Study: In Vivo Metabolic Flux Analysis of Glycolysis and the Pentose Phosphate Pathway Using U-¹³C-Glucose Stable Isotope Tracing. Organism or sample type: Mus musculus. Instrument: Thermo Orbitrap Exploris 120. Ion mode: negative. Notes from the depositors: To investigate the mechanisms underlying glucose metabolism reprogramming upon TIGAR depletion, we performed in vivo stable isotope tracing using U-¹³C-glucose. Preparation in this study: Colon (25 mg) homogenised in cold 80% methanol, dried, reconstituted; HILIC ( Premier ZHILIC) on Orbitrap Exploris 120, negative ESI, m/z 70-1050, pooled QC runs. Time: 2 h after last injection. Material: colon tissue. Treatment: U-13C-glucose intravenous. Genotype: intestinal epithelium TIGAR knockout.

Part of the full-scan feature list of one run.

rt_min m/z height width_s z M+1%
5.58 152.0023 2.4e5 2 - -
5.59 517.0378 1.2e6 2 1 24
5.59 89.0244 1.2e6 6 - -
5.59 272.9262 6.9e5 2 1 18
5.59 341.9988 6.9e5 2 - -
5.59 193.9033 5.3e5 3 - -
5.59 766.1079 5.1e5 3 1 34
5.59 462.9807 5.0e5 3 - -
5.59 520.0470 4.3e5 2 - -
5.59 369.0218 4.1e5 3 1 16
5.59 269.9315 3.2e5 2 - -
5.59 382.5503 1.8e6 2 2 25
5.59 87.0451 9.2e5 2 - -
5.59 136.0074 5.7e5 1 - -
5.59 99.9257 3.2e5 2 - -
5.60 131.0350 2.0e6 2 1 7
5.60 399.9742 1.3e6 2 1 30
5.60 124.0074 8.1e5 2 - -
5.60 147.0299 6.4e5 1 - -
5.60 230.9602 5.6e5 2 - -
5.60 300.0490 1.2e6 3 1 32
5.60 136.0074 8.4e5 1 - -
5.60 199.8510 5.4e5 8 - -
5.60 154.0180 2.5e5 2 - -
5.61 239.9618 3.8e5 2 - -
5.61 174.0408 2.8e5 2 1 19
5.62 273.9660 4.1e5 2 1 16
5.62 147.0299 1.5e6 2 1 17
5.62 114.9341 5.2e5 2 - -
5.62 184.9547 4.5e5 3 1 18
5.62 129.0194 1.0e6 3 - -
5.63 135.0299 2.5e6 4 1 5
5.63 89.0244 1.0e6 4 - -
5.63 199.8510 5.3e5 2 - -
5.63 306.9400 3.6e5 3 1 13
5.63 191.9838 9.6e5 7 - -
5.63 99.9257 3.3e5 2 - -
5.64 328.9372 1.3e6 3 - -
5.64 192.9114 5.5e5 4 - -
5.64 96.9696 1.3e6 1 - -
5.64 229.0119 6.8e5 3 1 15
5.65 331.9474 3.1e5 3 1 13
5.65 156.9598 3.0e5 2 1 17
5.65 429.0581 2.5e5 2 - -
5.65 136.8917 6.6e5 5 - -
5.65 114.9341 5.6e5 2 - -
5.65 99.9257 3.5e5 2 - -
5.66 190.9860 3.7e5 17 - -
5.66 242.8728 2.4e5 6 - -
5.66 411.9355 2.4e5 7 - -
5.66 192.9114 5.7e5 1 - -
5.66 176.8953 5.0e5 5 - -
5.66 237.8712 4.3e5 6 - -
5.66 234.8722 4.0e5 6 - -
5.67 432.9844 1.4e6 2 1 15
5.67 340.7960 2.6e5 6 - -
5.67 240.8707 6.1e5 7 - -
5.67 236.9528 3.8e5 8 - -
5.67 246.9551 3.8e5 2 1 14
5.67 118.9269 3.4e5 5 - -
5.67 85.0295 2.9e5 2 - -
5.67 218.9583 2.6e5 10 - -
5.68 192.9114 6.1e5 2 - -
5.68 238.8701 4.6e5 7 - -
5.68 236.8705 2.5e5 6 - -
5.69 236.9713 2.0e6 20 - -
5.69 117.9287 1.3e6 3 - -
5.69 249.0477 1.2e6 2 - -
5.69 246.0376 8.7e5 2 - -
5.69 176.8953 5.7e5 2 - -
5.69 201.0255 5.4e5 5 - -
5.69 245.0344 4.9e5 2 - -
5.69 190.9860 3.4e5 3 - -
5.69 247.0410 3.2e5 2 - -
5.69 134.8947 2.0e6 8 - -
5.69 195.9058 1.7e6 7 - -
5.69 244.0309 8.1e5 3 - -
5.70 272.8832 6.4e5 8 - -
5.70 99.9257 3.2e5 2 - -
5.70 114.9493 3.0e5 4 - -
5.70 114.9341 6.3e5 3 - -
5.70 192.9114 5.4e5 1 - -
5.70 304.9790 2.4e5 7 - -
5.71 214.8593 1.6e6 12 - -
5.71 218.8519 8.4e5 12 - -
5.71 199.8510 7.1e5 4 - -
5.71 294.8311 1.6e6 4 1 29
5.71 274.8722 1.2e6 1 - -
5.71 331.9474 5.6e5 1 - -
5.71 270.9317 5.4e5 1 - -
5.71 268.9161 4.3e5 1 - -
5.71 348.9728 3.9e5 2 - -
5.71 316.7791 3.0e5 2 1 36
5.71 345.9629 2.5e5 2 - -
5.72 278.8096 1.6e6 1 1 23
5.72 294.8257 1.2e6 1 - -
5.72 535.0373 1.2e6 2 1 40
5.72 306.9400 1.0e6 1 - -
5.72 547.1212 5.6e5 2 1 18
5.72 172.9548 5.3e5 1 - -
5.72 540.0540 3.7e5 2 - -
5.72 538.0474 3.5e5 2 1 49
5.72 537.0440 3.5e5 2 - -
5.72 180.9000 3.4e5 5 - -
5.72 144.9235 3.4e5 1 - -
5.72 487.1001 1.7e6 2 1 16
5.72 198.8932 1.6e6 1 - -
5.72 179.8844 1.3e6 1 1 14
5.72 115.0037 1.3e6 1 - -
5.72 683.0539 5.8e5 2 1 17
5.72 152.9864 5.7e5 1 - -
5.72 341.0043 4.1e5 1 - -
5.72 250.8662 3.8e5 4 - -
5.72 171.0064 3.1e5 4 - -
5.72 602.7122 3.0e5 2 1 48
5.72 469.7999 2.8e5 3 - -
5.72 601.7145 2.5e5 2 - -
5.72 585.0770 1.9e6 2 1 20
5.72 213.9083 1.2e6 5 - -
5.72 226.9962 7.0e5 2 1 13
5.72 326.9888 5.1e5 2 - -
5.72 212.9104 3.9e5 5 - -
5.72 168.9206 3.6e5 5 - -
5.72 251.8641 2.8e5 4 - -
5.72 781.0303 2.6e5 2 - -
5.73 447.8178 2.5e6 3 - -
5.73 292.9235 1.8e6 3 - -
5.73 446.8200 1.4e6 3 - -
5.73 349.8409 1.1e6 4 - -
5.73 232.0219 6.3e5 2 1 18
5.73 448.8154 5.5e5 3 1 15
5.73 322.0445 4.9e5 3 - -
5.73 236.9027 4.6e5 3 - -
5.73 80.9633 2.4e5 4 - -
5.73 290.0882 1.3e6 2 - -
5.73 512.8228 1.1e6 3 - -
5.73 616.1499 1.0e6 2 1 59
5.73 348.8431 9.0e5 3 - -
5.73 391.0751 8.6e5 2 1 41
5.73 619.1601 5.4e5 2 1 17
5.73 314.9054 5.3e5 3 - -
5.73 291.0915 5.0e5 2 - -
5.73 293.0983 4.2e5 2 - -
5.73 330.8794 3.9e5 3 - -
5.73 350.8385 3.3e5 4 - -
5.73 488.8771 2.8e5 2 - -
5.73 412.8698 2.6e5 4 - -
5.73 322.8262 2.6e5 2 - -
5.73 293.1794 2.6e5 4 - -
5.74 135.0210 1.3e6 1 - -
5.74 615.1465 1.1e6 2 - -
5.74 278.9497 6.7e5 3 - -
5.74 216.9285 6.5e5 3 - -
5.74 618.1566 4.5e5 2 - -
5.74 198.9179 4.0e5 2 - -
5.74 394.0851 4.0e5 2 1 29
5.74 180.8827 4.0e5 7 - -
5.74 276.8612 3.9e5 3 - -
5.74 331.8305 3.0e5 7 - -
5.74 292.0950 2.9e5 3 - -
5.74 398.8863 2.9e5 2 - -
5.74 169.9185 2.5e5 3 - -
5.74 71.0138 1.6e6 1 - -
5.74 89.0244 1.4e6 6 - -
5.74 135.0299 1.4e6 3 - -
5.74 203.0866 9.8e5 6 - -
5.74 201.0710 6.1e5 5 1 23
5.74 316.8690 3.8e5 3 - -
5.74 370.0545 2.9e5 2 - -
5.74 679.8934 2.4e5 2 1 49
5.75 202.0788 2.0e6 6 1 14
5.75 390.9003 6.2e5 3 - -
5.75 136.0242 4.4e5 2 - -
5.75 429.0320 8.3e5 2 - -
5.75 580.9164 8.0e5 2 1 32
5.75 431.0389 7.5e5 2 1 25
5.75 541.9630 6.3e5 3 - -
5.75 334.8797 5.0e5 3 - -
5.75 168.9810 4.9e5 1 - -
5.75 174.9470 4.4e5 5 - -
5.75 677.8955 3.8e5 3 - -
5.75 776.8709 3.3e5 2 1 45
5.76 523.9990 5.9e5 2 - -
5.76 430.0355 4.7e5 2 - -
5.76 545.9809 3.5e5 2 - -
5.76 306.9626 2.8e5 2 - -
5.76 643.9583 2.6e5 2 - -
5.76 560.1403 1.2e6 2 1 19
5.76 678.8933 1.2e6 2 - -
5.76 542.9604 7.0e5 2 1 41
5.76 853.0516 6.7e5 2 1 28
5.76 579.9187 6.0e5 2 - -
5.76 265.1479 6.9e5 6 - -
5.76 231.0275 4.4e5 2 - -
5.77 89.0244 1.7e6 1 - -
5.77 168.9813 2.2e6 2 1 5
5.77 210.0285 1.9e6 1 - -
5.77 191.0197 1.8e6 5 - -
5.77 179.8845 1.1e6 4 - -
5.77 563.0322 1.1e6 2 1 45
